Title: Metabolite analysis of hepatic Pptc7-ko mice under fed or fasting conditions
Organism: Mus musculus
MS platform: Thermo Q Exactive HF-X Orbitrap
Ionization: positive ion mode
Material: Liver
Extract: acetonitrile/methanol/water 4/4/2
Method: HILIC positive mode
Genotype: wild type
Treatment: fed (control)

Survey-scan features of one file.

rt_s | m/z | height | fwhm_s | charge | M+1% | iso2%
60 | 830.4954 | 2.9e5 | 17 | - | - | -
61 | 203.1385 | 7.7e5 | 8 | - | - | -
61 | 217.1545 | 4.2e5 | 7 | - | - | -
62 | 266.1722 | 3.2e5 | 8 | - | - | -
62 | 238.1469 | 8.2e5 | 6 | - | - | -
62 | 226.1796 | 6.8e5 | 15 | - | - | -
62 | 260.1287 | 3.9e5 | 4 | - | - | -
62 | 367.2451 | 3.0e5 | 9 | - | - | -
62 | 200.0888 | 3.0e5 | 7 | - | - | -
63 | 134.0811 | 1.7e6 | 9 | - | - | -
64 | 383.1436 | 7.9e5 | 9 | - | - | -
64 | 335.0212 | 5.4e5 | 3 | - | - | -
64 | 244.1904 | 4.9e5 | 14 | - | - | -
64 | 301.2301 | 4.4e5 | 6 | - | - | -
64 | 139.0500 | 2.9e5 | 9 | - | - | -
65 | 461.2719 | 3.4e5 | 44 | - | - | -
65 | 200.1641 | 3.2e5 | 6 | - | - | -
65 | 177.0656 | 2.9e6 | 6 | 1 | 8 | -
65 | 154.0496 | 1.6e6 | 6 | - | - | -
65 | 960.5419 | 1.3e6 | 5 | 1 | 48 | 23
65 | 712.3002 | 7.7e5 | 5 | 1 | 40 | -
65 | 289.2480 | 6.5e5 | 5 | - | - | -
65 | 136.0392 | 5.5e5 | 6 | - | - | -
65 | 815.5065 | 4.5e5 | 3 | 1 | 36 | -
65 | 520.2702 | 4.1e5 | 11 | - | - | -
65 | 205.9435 | 3.1e5 | 67 | - | - | -
66 | 515.3145 | 2.9e5 | 9 | - | - | -
67 | 460.2685 | 1.0e6 | 46 | - | - | -
67 | 247.1148 | 9.6e5 | 9 | - | - | -
67 | 432.2797 | 8.8e5 | 8 | 1 | 19 | -
67 | 150.0548 | 8.0e5 | 11 | - | - | -
67 | 575.5029 | 7.3e5 | 7 | 1 | 36 | -
67 | 577.5185 | 6.7e5 | 7 | 1 | 55 | -
67 | 446.2530 | 5.1e5 | 46 | 1 | 35 | -
67 | 603.5340 | 4.1e5 | 9 | - | - | -
67 | 771.5137 | 3.3e5 | 5 | 1 | 58 | -
67 | 407.3010 | 3.1e5 | 35 | - | - | -
68 | 298.1678 | 1.2e6 | 8 | 1 | 13 | -
68 | 549.1834 | 9.3e5 | 8 | - | - | -
68 | 277.1763 | 7.0e5 | 6 | - | - | -
69 | 168.0653 | 1.4e6 | 12 | - | - | -
69 | 145.9853 | 4.5e5 | 53 | - | - | -
69 | 320.1496 | 4.3e5 | 8 | - | - | -
69 | 112.0507 | 6.2e5 | 15 | - | - | -
69 | 551.1803 | 6.2e5 | 8 | - | - | -
69 | 476.3060 | 6.1e5 | 9 | - | - | -
69 | 395.1670 | 5.2e5 | 20 | - | - | -
69 | 256.0746 | 5.2e5 | 6 | - | - | -
69 | 602.4042 | 3.8e5 | 7 | - | - | -
69 | 784.5127 | 3.7e5 | 23 | - | - | -
69 | 200.9964 | 3.5e5 | 29 | - | - | -
69 | 241.0253 | 2.8e5 | 33 | - | - | -
69 | 749.5297 | 2.8e5 | 23 | - | - | -
70 | 912.5384 | 2.5e6 | 10 | 1 | 62 | 20
70 | 664.2969 | 1.2e6 | 10 | 1 | 41 | -
70 | 251.0900 | 5.7e5 | 10 | - | - | -
70 | 268.9980 | 3.1e5 | 22 | - | - | -
71 | 296.0985 | 3.3e6 | 10 | 1 | 15 | -
71 | 219.0627 | 3.5e5 | 9 | - | - | -
71 | 118.1228 | 2.8e5 | 51 | - | - | -
72 | 106.0459 | 7.1e5 | 386 | - | - | -
73 | 181.1068 | 9.9e5 | 10 | - | - | -
73 | 392.2115 | 8.6e5 | 7 | 1 | 26 | -
73 | 317.2074 | 4.0e5 | 3 | - | - | -
73 | 189.1231 | 5.1e5 | 7 | - | - | -
73 | 233.9145 | 4.6e5 | 24 | - | - | -
73 | 324.8450 | 3.8e5 | 7 | - | - | -
74 | 252.1084 | 3.4e5 | 10 | - | - | -
75 | 288.1490 | 9.9e5 | 5 | 1 | 21 | -
75 | 152.9482 | 3.7e5 | 28 | - | - | -
75 | 312.2011 | 3.7e5 | 9 | - | - | -
75 | 242.1054 | 5.2e5 | 9 | - | - | -
76 | 520.3321 | 5.5e5 | 10 | - | - | -
78 | 98.0716 | 1.1e6 | 2 | - | - | -
78 | 256.8499 | 3.9e5 | 7 | - | - | -
80 | 154.0860 | 2.2e6 | 13 | 1 | 9 | -
80 | 384.7712 | 7.9e5 | 7 | 2 | 60 | -
80 | 285.2169 | 3.5e5 | 14 | - | - | -
81 | 357.1988 | 4.5e5 | 6 | - | - | -
82 | 69.0453 | 2.0e6 | 15 | - | - | -
83 | 496.2721 | 2.6e6 | 16 | 1 | 29 | -
83 | 558.2464 | 5.5e5 | 21 | 1 | 28 | -
83 | 731.4904 | 4.4e5 | 9 | - | - | -
83 | 112.0588 | 5.2e5 | 31 | - | - | -
84 | 183.1490 | 3.0e5 | 10 | - | - | -
84 | 518.3107 | 2.8e5 | 7 | - | - | -
84 | 134.0599 | 3.8e5 | 6 | - | - | -
84 | 300.3257 | 2.8e5 | 17 | - | - | -
85 | 564.3581 | 5.0e5 | 7 | - | - | -
85 | 257.9802 | 3.4e5 | 6 | - | - | -
85 | 81.0453 | 1.3e6 | 7 | - | - | -
85 | 98.0716 | 7.5e5 | 7 | - | - | -
89 | 113.0711 | 7.2e5 | 15 | - | - | -
90 | 286.2736 | 4.8e5 | 19 | - | - | -
90 | 115.0503 | 3.1e5 | 10 | - | - | -
90 | 482.2932 | 1.6e6 | 19 | 1 | 30 | -
90 | 167.0925 | 6.5e5 | 13 | - | - | -
91 | 187.1439 | 4.2e5 | 14 | - | - | -
91 | 518.3331 | 3.2e5 | 17 | - | - | -
92 | 694.4949 | 1.1e6 | 35 | - | - | -
92 | 86.0605 | 3.6e5 | 22 | - | - | -
93 | 104.0709 | 1.3e6 | 10 | - | - | -
93 | 708.5106 | 2.4e6 | 33 | - | - | -
93 | 457.1804 | 1.5e6 | 12 | 1 | 20 | 31
93 | 681.4825 | 1.4e6 | 57 | 1 | 24 | -
93 | 257.1677 | 6.5e5 | 11 | - | - | -
93 | 402.2632 | 4.6e5 | 9 | 1 | 35 | -
93 | 695.4983 | 4.3e5 | 34 | - | - | -
93 | 560.2407 | 2.9e5 | 16 | - | - | -
93 | 629.2447 | 2.9e5 | 18 | - | - | -
94 | 289.2562 | 7.8e5 | 63 | - | - | -
94 | 607.3902 | 7.2e5 | 34 | 1 | 53 | 20
94 | 150.0582 | 3.1e5 | 13 | - | - | -
95 | 107.9670 | 2.2e6 | 61 | - | - | -
95 | 192.1228 | 3.8e5 | 21 | - | - | -
95 | 311.2113 | 3.7e5 | 6 | - | - | -
95 | 522.2855 | 3.0e6 | 18 | 1 | 29 | -
95 | 148.9932 | 2.1e6 | 39 | - | - | -
95 | 500.3035 | 1.8e6 | 18 | 1 | 29 | -
95 | 139.9145 | 1.7e6 | 90 | - | - | -
95 | 123.9408 | 1.7e6 | 77 | - | - | -
95 | 544.2673 | 1.2e6 | 17 | 1 | 30 | -
95 | 517.3301 | 1.2e6 | 17 | - | - | -
95 | 709.5140 | 1.1e6 | 34 | 1 | 29 | -
95 | 192.9442 | 5.1e5 | 9 | - | - | -
95 | 538.2595 | 4.4e5 | 18 | - | - | -
95 | 293.8953 | 4.3e5 | 8 | - | - | -
95 | 235.9127 | 4.1e5 | 37 | - | - | -
95 | 222.1523 | 3.8e5 | 22 | - | - | -
95 | 750.5164 | 3.3e5 | 24 | - | - | -
96 | 164.9671 | 4.3e5 | 34 | - | - | -
96 | 277.9216 | 3.3e5 | 8 | - | - | -
96 | 190.0197 | 3.0e5 | 24 | - | - | -
96 | 322.8470 | 2.8e5 | 24 | - | - | -
97 | 140.0817 | 1.7e6 | 12 | - | - | -
97 | 98.0716 | 1.3e6 | 3 | - | - | -
98 | 261.1991 | 1.3e6 | 9 | 1 | 18 | -
98 | 169.1333 | 3.5e5 | 13 | - | - | -
99 | 344.3154 | 2.8e5 | 15 | - | - | -
100 | 485.3578 | 2.3e6 | 5 | 1 | 27 | 9
100 | 531.3092 | 1.9e6 | 18 | 1 | 31 | -
101 | 243.1826 | 3.5e6 | 5 | 2 | 27 | -
101 | 285.2532 | 1.5e6 | 8 | 1 | 21 | -
101 | 536.2646 | 1.4e6 | 17 | - | - | -
102 | 72.0813 | 3.2e5 | 52 | - | - | -
103 | 210.0614 | 6.7e5 | 10 | - | - | -
104 | 217.1366 | 1.5e6 | 16 | - | - | -
104 | 172.0788 | 5.0e5 | 17 | - | - | -
104 | 148.0966 | 2.3e6 | 10 | 1 | 7 | 9
104 | 245.2220 | 2.1e6 | 9 | 1 | 12 | -
104 | 384.7714 | 2.0e6 | 5 | 2 | 46 | -
105 | 256.8500 | 1.0e6 | 5 | 3 | 45 | -
105 | 277.1253 | 3.1e5 | 13 | - | - | -
106 | 130.0862 | 2.2e6 | 11 | 1 | 7 | -
106 | 182.0843 | 3.7e6 | 10 | 1 | 7 | 5
107 | 120.0656 | 2.0e6 | 7 | - | - | -
108 | 434.7793 | 3.4e5 | 20 | - | - | -
109 | 183.0683 | 1.1e6 | 18 | 1 | 12 | -
110 | 205.0503 | 7.0e5 | 12 | - | - | -
110 | 116.0707 | 7.6e5 | 37 | - | - | -
110 | 262.2373 | 3.4e5 | 27 | - | - | -
111 | 230.1395 | 5.2e5 | 173 | - | - | -
112 | 533.3249 | 3.2e6 | 36 | - | - | -
112 | 516.2985 | 1.4e6 | 34 | - | - | -
112 | 716.5211 | 1.4e6 | 72 | 1 | 46 | -
112 | 539.2836 | 1.0e6 | 48 | - | - | -
112 | 796.5259 | 7.9e5 | 10 | - | - | -
112 | 808.5099 | 2.8e5 | 30 | - | - | -
112 | 292.0642 | 2.9e5 | 17 | - | - | -
113 | 245.1856 | 1.1e6 | 18 | 1 | 12 | -
113 | 90.0554 | 1.6e6 | 8 | - | - | -
114 | 95.0607 | 4.1e5 | 350 | - | - | -
115 | 142.1225 | 7.9e5 | 39 | - | - | -
115 | 74.0606 | 5.7e5 | 12 | - | - | -
115 | 548.2841 | 5.0e5 | 8 | - | - | -
115 | 206.0657 | 3.5e5 | 58 | - | - | -
116 | 498.2876 | 2.5e6 | 25 | - | - | -
116 | 177.0880 | 7.7e5 | 20 | - | - | -
116 | 797.5300 | 5.1e5 | 9 | - | - | -
117 | 444.3829 | 6.8e5 | 9 | 1 | 30 | -
118 | 499.2909 | 8.1e5 | 22 | - | - | -
118 | 130.0498 | 4.4e5 | 8 | - | - | -
118 | 306.2057 | 3.5e5 | 11 | - | - | -
119 | 212.0584 | 3.6e6 | 11 | 1 | 6 | -
119 | 538.2803 | 3.6e6 | 50 | - | - | -
119 | 462.2664 | 2.7e6 | 55 | 1 | 29 | -
119 | 370.2944 | 1.5e6 | 8 | 1 | 29 | -
119 | 833.5868 | 1.3e6 | 49 | - | - | -
119 | 270.0823 | 1.2e6 | 17 | 1 | 12 | -
119 | 534.3280 | 9.5e5 | 27 | - | - | -
119 | 514.2826 | 8.7e5 | 13 | 1 | 33 | -
119 | 174.1486 | 7.8e5 | 11 | - | - | -
119 | 809.5227 | 6.2e5 | 8 | 1 | 54 | -
119 | 234.0403 | 6.0e5 | 11 | - | - | -
119 | 190.1258 | 5.3e5 | 18 | - | - | -
119 | 517.3015 | 4.7e5 | 22 | - | - | -
119 | 152.0374 | 4.6e5 | 10 | - | - | -
119 | 246.1518 | 3.6e5 | 11 | - | - | -
119 | 537.1791 | 2.9e5 | 8 | - | - | -
120 | 102.0553 | 7.7e5 | 9 | - | - | -
120 | 173.0667 | 4.4e5 | 17 | - | - | -
120 | 84.0642 | 4.4e5 | 92 | - | - | -
120 | 112.1123 | 4.0e5 | 16 | - | - | -
121 | 81.0452 | 1.5e6 | 2 | - | - | -
121 | 98.0716 | 1.3e6 | 4 | - | - | -
121 | 113.0711 | 9.3e5 | 4 | - | - | -
121 | 129.0658 | 6.8e5 | 8 | - | - | -
122 | 136.1644 | 3.1e5 | 13 | - | - | -
123 | 430.3671 | 1.6e6 | 10 | 1 | 31 | -
123 | 137.0587 | 1.2e6 | 20 | - | - | -
124 | 550.2653 | 1.5e6 | 19 | 1 | 28 | -
124 | 346.2733 | 7.6e5 | 8 | 1 | 28 | -
124 | 210.0870 | 4.2e5 | 27 | - | - | -
124 | 98.0716 | 1.0e6 | 2 | - | - | -
124 | 211.1172 | 4.2e5 | 13 | - | - | -
124 | 132.1018 | 3.8e5 | 18 | - | - | -
125 | 233.0992 | 2.6e6 | 14 | 1 | 9 | -
125 | 832.5833 | 2.4e6 | 84 | - | - | -
125 | 356.3515 | 2.1e6 | 9 | 1 | 24 | -
125 | 166.0972 | 5.9e5 | 31 | - | - | -
125 | 718.5335 | 3.3e5 | 30 | - | - | -
126 | 485.3577 | 2.5e6 | 5 | 1 | 24 | 7
126 | 585.3736 | 4.6e5 | 10 | - | - | -
127 | 71.0609 | 1.0e6 | 36 | - | - | -
127 | 270.1229 | 9.5e5 | 7 | 1 | 18 | -
127 | 128.1069 | 9.1e5 | 68 | - | - | -
127 | 293.1903 | 6.3e5 | 11 | - | - | -
127 | 242.1129 | 3.2e5 | 8 | - | - | -
127 | 127.0866 | 3.1e5 | 18 | - | - | -
128 | 79.9902 | 3.3e6 | 81 | - | - | -
128 | 358.3673 | 1.0e6 | 9 | 1 | 28 | -
128 | 176.0737 | 3.1e5 | 18 | - | - | -
128 | 887.5618 | 3.5e5 | 16 | - | - | -
129 | 139.1227 | 3.2e5 | 55 | - | - | -
132 | 104.1072 | 1.2e6 | 10 | - | - | -
132 | 835.6023 | 7.5e5 | 30 | - | - | -
132 | 776.5117 | 5.7e5 | 17 | - | - | -
132 | 212.0949 | 1.4e6 | 126 | 1 | 10 | -
132 | 338.3409 | 7.2e5 | 18 | 1 | 30 | -
132 | 783.3936 | 3.8e5 | 10 | 1 | 49 | -
133 | 98.0716 | 1.4e6 | 2 | - | - | -
133 | 74.0970 | 1.2e6 | 102 | - | - | -
133 | 99.0556 | 1.1e6 | 32 | - | - | -
133 | 113.0711 | 7.2e5 | 6 | - | - | -
133 | 139.0500 | 4.6e5 | 21 | - | - | -
133 | 115.0867 | 4.0e5 | 41 | - | - | -
133 | 528.2698 | 3.5e5 | 8 | 1 | 41 | -
133 | 682.3072 | 2.3e6 | 28 | 1 | 42 | 12
133 | 723.4833 | 7.3e5 | 14 | 1 | 50 | -
133 | 213.1594 | 3.5e5 | 28 | - | - | -
133 | 489.3177 | 3.2e5 | 10 | - | - | -
133 | 191.1540 | 3.2e5 | 32 | - | - | -
133 | 179.1176 | 2.9e5 | 104 | - | - | -
134 | 177.1054 | 8.0e5 | 9 | - | - | -
134 | 444.3829 | 4.9e5 | 8 | 1 | 42 | -
135 | 132.0476 | 4.2e5 | 9 | - | - | -
136 | 362.3258 | 5.2e5 | 63 | - | - | -
136 | 332.3153 | 3.0e6 | 14 | - | - | -
136 | 437.1926 | 2.5e6 | 21 | - | - | -
136 | 272.1849 | 4.3e5 | 102 | - | - | -
136 | 522.5965 | 3.8e5 | 11 | - | - | -
136 | 121.0720 | 2.8e5 | 11 | - | - | -
137 | 267.0313 | 3.6e5 | 10 | - | - | -
138 | 130.1590 | 1.3e6 | 84 | - | - | -
139 | 438.1961 | 7.3e5 | 23 | - | - | -
139 | 111.5193 | 4.7e5 | 10 | - | - | -
139 | 399.3075 | 3.0e5 | 17 | - | - | -
139 | 494.5651 | 7.3e5 | 10 | 1 | 32 | -
139 | 333.3187 | 6.5e5 | 15 | - | - | -
139 | 374.3623 | 4.4e5 | 52 | - | - | -
141 | 466.5338 | 2.9e5 | 13 | 1 | 49 | -
142 | 81.0452 | 1.3e6 | 3 | - | - | -
142 | 99.0556 | 9.5e5 | 18 | - | - | -
143 | 244.2631 | 1.8e6 | 134 | - | - | -
143 | 721.5057 | 1.4e6 | 56 | 1 | 51 | -
143 | 74.0970 | 1.2e6 | 82 | - | - | -
143 | 98.0716 | 8.6e5 | 2 | - | - | -
143 | 370.2944 | 1.9e6 | 10 | 1 | 26 | -
143 | 144.0653 | 1.3e6 | 18 | - | - | -
143 | 554.2545 | 7.5e5 | 17 | - | - | -
143 | 726.4611 | 6.9e5 | 77 | 1 | 53 | -
143 | 272.2943 | 5.7e5 | 111 | 1 | 21 | -
144 | 161.0918 | 2.6e6 | 18 | 1 | 8 | -
144 | 248.0351 | 4.4e5 | 15 | - | - | -
144 | 84.0448 | 3.4e5 | 21 | - | - | -
145 | 139.0421 | 1.7e6 | 22 | - | - | -
146 | 104.9925 | 2.7e6 | 7 | - | - | -
146 | 138.1276 | 1.7e6 | 110 | - | - | -
146 | 478.1789 | 8.2e5 | 11 | - | - | -
146 | 268.3877 | 5.5e5 | 9 | - | - | -
147 | 137.0656 | 1.5e6 | 2 | - | - | -
147 | 267.0328 | 4.7e5 | 4 | - | - | -
147 | 269.1812 | 4.5e5 | 4 | - | - | -
147 | 98.0716 | 8.2e5 | 2 | - | - | -
148 | 122.0713 | 3.3e5 | 14 | - | - | -
149 | 210.0791 | 3.3e6 | 17 | - | - | -
149 | 346.3309 | 1.6e6 | 11 | 1 | 27 | -
149 | 130.1589 | 1.5e6 | 10 | - | - | -
149 | 130.1226 | 7.9e5 | 21 | - | - | -
149 | 290.2953 | 7.7e5 | 12 | - | - | -
149 | 309.1302 | 5.2e5 | 13 | - | - | -
149 | 160.0966 | 3.0e5 | 13 | - | - | -
149 | 269.1007 | 2.4e6 | 23 | - | - | -
149 | 560.2621 | 2.0e6 | 22 | 1 | 32 | -
149 | 232.0610 | 1.4e6 | 13 | - | - | -
149 | 539.2836 | 9.1e5 | 25 | - | - | -
149 | 222.1520 | 6.0e5 | 16 | - | - | -
149 | 267.8166 | 5.3e5 | 6 | - | - | -
149 | 245.2663 | 3.5e5 | 43 | - | - | -
149 | 341.2218 | 3.1e5 | 7 | - | - | -
150 | 805.3766 | 1.2e6 | 15 | 1 | 45 | 18
150 | 266.0879 | 6.6e5 | 24 | - | - | -
150 | 576.2361 | 6.0e5 | 20 | - | - | -
150 | 645.2396 | 5.5e5 | 19 | 1 | 41 | -
150 | 781.3786 | 4.0e5 | 12 | 1 | 42 | -
150 | 365.1777 | 2.9e5 | 11 | - | - | -
151 | 290.2683 | 2.4e6 | 27 | - | - | -
151 | 803.3603 | 3.1e5 | 11 | 1 | 43 | -
152 | 107.9670 | 1.7e6 | 15 | - | - | -
152 | 137.1072 | 3.0e5 | 25 | - | - | -
154 | 538.2803 | 3.1e6 | 25 | - | - | -
154 | 286.3097 | 7.0e5 | 95 | - | - | -
154 | 98.0716 | 6.5e5 | 2 | - | - | -
154 | 936.7182 | 4.3e5 | 10 | 1 | 64 | -
158 | 107.9670 | 1.9e6 | 24 | - | - | -
158 | 750.5194 | 3.2e5 | 28 | 1 | 47 | -
159 | 460.2686 | 5.3e5 | 29 | 1 | 36 | -
159 | 293.1902 | 4.1e5 | 16 | - | - | -
159 | 585.3738 | 2.8e5 | 17 | - | - | -
160 | 356.3516 | 2.2e6 | 9 | 1 | 25 | -
160 | 798.5066 | 1.3e6 | 30 | 1 | 61 | -
160 | 694.4947 | 8.9e5 | 29 | - | - | -
160 | 709.5139 | 7.2e5 | 28 | 1 | 28 | -
160 | 185.1645 | 5.5e5 | 25 | - | - | -
160 | 446.2529 | 4.3e5 | 22 | 1 | 35 | -
160 | 385.2729 | 2.8e5 | 18 | - | - | -
161 | 358.3674 | 9.1e5 | 11 | 1 | 24 | -
162 | 268.1803 | 1.2e6 | 9 | 1 | 20 | -
164 | 139.9145 | 1.8e6 | 41 | - | - | -
165 | 708.5106 | 1.4e6 | 33 | - | - | -
165 | 695.4981 | 3.9e5 | 34 | - | - | -
166 | 123.0553 | 2.7e6 | 243 | - | - | -
166 | 128.1069 | 1.4e6 | 8 | - | - | -
166 | 205.1544 | 5.7e5 | 19 | - | - | -
169 | 189.0730 | 7.9e5 | 17 | - | - | -
169 | 574.2201 | 4.3e5 | 29 | - | - | -
169 | 148.9820 | 4.2e5 | 20 | - | - | -
170 | 104.1073 | 1.3e6 | 34 | - | - | -
170 | 132.0807 | 2.9e5 | 41 | - | - | -
171 | 128.1069 | 1.5e6 | 6 | - | - | -
172 | 318.3269 | 5.2e5 | 12 | - | - | -
173 | 217.1366 | 5.8e5 | 18 | - | - | -
174 | 128.1069 | 1.4e6 | 12 | - | - | -
174 | 98.0716 | 7.0e5 | 7 | - | - | -
175 | 291.2718 | 4.4e5 | 16 | - | - | -
175 | 127.0727 | 3.9e5 | 20 | - | - | -
175 | 643.2240 | 3.7e5 | 27 | 1 | 32 | -
175 | 485.5033 | 3.4e5 | 12 | 1 | 43 | -
175 | 536.2645 | 3.5e6 | 30 | 1 | 32 | -
175 | 514.2827 | 3.4e6 | 30 | 1 | 32 | -
175 | 496.2719 | 2.7e6 | 29 | 1 | 31 | -
175 | 406.2019 | 8.3e5 | 10 | 1 | 31 | -
175 | 478.2614 | 6.5e5 | 30 | - | - | -
175 | 552.2383 | 4.8e5 | 30 | - | - | -
175 | 650.3207 | 3.8e5 | 17 | - | - | -
175 | 825.5677 | 2.9e5 | 29 | - | - | -
176 | 558.2464 | 1.6e6 | 29 | - | - | -
179 | 531.3092 | 2.4e6 | 28 | 1 | 34 | -
179 | 107.9670 | 2.0e6 | 2 | - | - | -
179 | 559.2497 | 4.9e5 | 29 | - | - | -
179 | 374.3624 | 3.5e5 | 12 | - | - | -
179 | 326.3049 | 2.8e5 | 7 | - | - | -
182 | 81.0452 | 1.3e6 | 2 | - | - | -
182 | 98.0716 | 8.8e5 | 7 | - | - | -
183 | 107.9670 | 1.9e6 | 5 | - | - | -
183 | 360.3468 | 3.8e5 | 8 | - | - | -
183 | 214.2526 | 4.4e5 | 34 | - | - | -
183 | 950.7355 | 3.7e5 | 7 | - | - | -
183 | 600.4673 | 3.2e5 | 8 | - | - | -
185 | 316.1808 | 6.1e5 | 9 | - | - | -
185 | 286.2731 | 4.3e5 | 14 | - | - | -
185 | 234.2062 | 3.5e5 | 17 | - | - | -
185 | 242.2840 | 9.7e5 | 8 | 1 | 21 | -
185 | 130.0611 | 3.1e5 | 19 | - | - | -
186 | 104.1073 | 1.3e6 | 39 | - | - | -
186 | 173.0667 | 1.3e6 | 18 | - | - | -
186 | 98.0716 | 9.4e5 | 3 | - | - | -
186 | 113.0711 | 9.3e5 | 18 | - | - | -
186 | 112.0507 | 7.0e5 | 20 | - | - | -
186 | 213.1154 | 3.3e5 | 17 | - | - | -
187 | 120.9663 | 9.5e5 | 72 | - | - | -
187 | 273.1660 | 3.2e5 | 11 | - | - | -
187 | 275.3885 | 3.1e5 | 12 | - | - | -
187 | 254.2476 | 3.1e5 | 11 | - | - | -
188 | 346.3310 | 2.1e6 | 11 | 1 | 24 | -
188 | 138.0427 | 1.1e6 | 22 | - | - | -
188 | 936.7190 | 1.0e6 | 11 | 1 | 66 | 20
188 | 874.5633 | 7.1e5 | 11 | 1 | 66 | 19
188 | 232.1186 | 4.7e5 | 20 | - | - | -
188 | 778.5364 | 2.9e5 | 23 | - | - | -
